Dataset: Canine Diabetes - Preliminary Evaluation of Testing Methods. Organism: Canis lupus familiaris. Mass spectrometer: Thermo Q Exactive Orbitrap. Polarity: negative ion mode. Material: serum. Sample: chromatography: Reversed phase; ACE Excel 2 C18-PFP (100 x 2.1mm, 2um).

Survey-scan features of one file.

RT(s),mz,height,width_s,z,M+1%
758,538.3147,2.2e5,3,1,27
759,300.0669,8.2e4,3,1,23
760,398.9364,1.5e5,6,-,-
761,586.3147,2.1e5,3,1,36
762,315.2538,4.0e5,2,1,21
763,368.9762,2.3e5,7,1,9
763,412.9663,4.9e5,8,1,9
763,450.2626,1.9e5,2,1,27
763,562.3148,2.6e5,2,1,28
764,92.0250,1.4e5,2,-,-
764,239.1288,1.3e5,3,1,16
765,524.2782,1.2e5,3,1,35
765,500.2783,1.7e5,3,1,31
765,588.3303,2.8e5,4,1,33
766,361.1631,6.4e5,2,1,20
766,393.1009,1.6e5,2,1,34
766,329.1523,1.3e5,2,1,20
766,351.1342,8.1e4,2,1,17
766,429.1507,7.9e4,2,1,22
768,313.0784,4.0e5,3,1,24
768,606.3022,1.3e5,3,1,35
768,528.2852,8.2e4,3,1,26
769,347.1837,1.4e5,2,1,19
770,92.0250,1.7e5,15,-,-
770,112.9986,1.6e5,4,-,-
771,90.9332,9.4e4,12,-,-
773,476.2781,5.4e5,2,1,28
774,249.1494,8.2e4,2,1,18
775,544.2675,1.1e5,5,1,31
775,279.1964,8.4e4,3,1,21
776,249.1130,1.6e5,2,1,14
776,263.1651,1.2e5,2,1,21
777,383.2414,3.2e5,2,1,24
777,285.2071,1.6e5,2,1,19
777,351.2306,1.4e5,2,1,17
779,632.3180,2.8e5,3,1,30
779,554.3018,1.9e5,3,1,30
779,636.2609,1.3e5,3,1,37
779,121.9047,1.5e5,44,-,-
779,163.8974,5.8e5,57,-,-
779,578.3019,1.4e5,2,1,32
779,660.2615,8.8e4,2,1,49
780,295.1549,2.7e5,2,1,19
780,656.3181,2.1e5,2,1,34
781,100.9607,1.8e5,101,-,-
781,92.0250,1.6e5,5,-,-
782,544.2656,2.5e5,2,1,25
783,568.2654,1.7e5,2,1,29
783,576.2033,1.1e5,2,1,40
783,600.2037,7.4e4,2,1,38
783,118.9237,9.6e4,35,-,-
783,526.3152,4.3e5,3,1,25
785,255.1601,1.1e5,3,1,17
785,96.9693,1.3e5,12,-,-
786,313.2384,8.8e4,2,1,19
786,272.0483,9.5e4,2,1,20
786,119.9075,4.2e5,61,-,-
786,165.8944,2.2e5,52,-,-
787,93.0074,9.9e4,121,-,-
787,265.1477,4.6e5,8,1,14
787,656.3182,3.1e5,3,1,35
787,578.3018,2.4e5,3,1,30
787,92.0066,2.1e5,6,-,-
787,660.2612,1.8e5,3,1,49
787,147.9269,1.0e5,7,-,-
787,554.3020,5.6e5,3,1,33
788,504.3035,2.3e5,2,1,31
788,580.2993,8.4e4,3,-,-
788,636.2610,4.9e5,3,1,36
788,712.2617,8.7e4,4,-,-
788,174.9260,1.2e5,5,-,-
788,130.9362,9.0e4,4,-,-
788,361.1633,8.9e4,2,1,23
788,700.3056,9.2e4,4,1,31
788,107.0441,7.9e4,3,-,-
789,279.1964,4.0e5,2,1,19
789,297.1528,1.9e5,25,-,-
791,99.9255,2.3e5,46,-,-
791,224.0927,2.6e5,2,1,13
791,90.9332,8.8e4,11,-,-
791,295.2276,1.5e5,3,1,20
791,119.9469,1.1e5,23,-,-
791,266.1032,8.3e4,2,1,20
792,146.9659,1.3e5,22,-,-
793,92.0066,2.0e5,5,-,-
793,614.3461,9.6e4,2,1,37
794,277.1807,2.4e5,2,1,19
795,452.2782,1.7e5,2,1,26
795,92.0250,1.5e5,13,-,-
795,112.9986,1.5e5,15,-,-
796,526.2931,9.5e4,2,1,31
796,552.3305,2.5e5,3,1,28
796,313.2383,1.1e5,3,1,21
796,271.2277,2.7e5,2,1,19
796,96.9693,1.4e5,11,-,-
797,90.9332,1.0e5,8,-,-
800,590.3460,1.8e5,3,1,38
800,614.3461,2.3e5,3,1,34
800,90.9331,9.9e4,3,-,-
801,96.9693,1.2e5,5,-,-
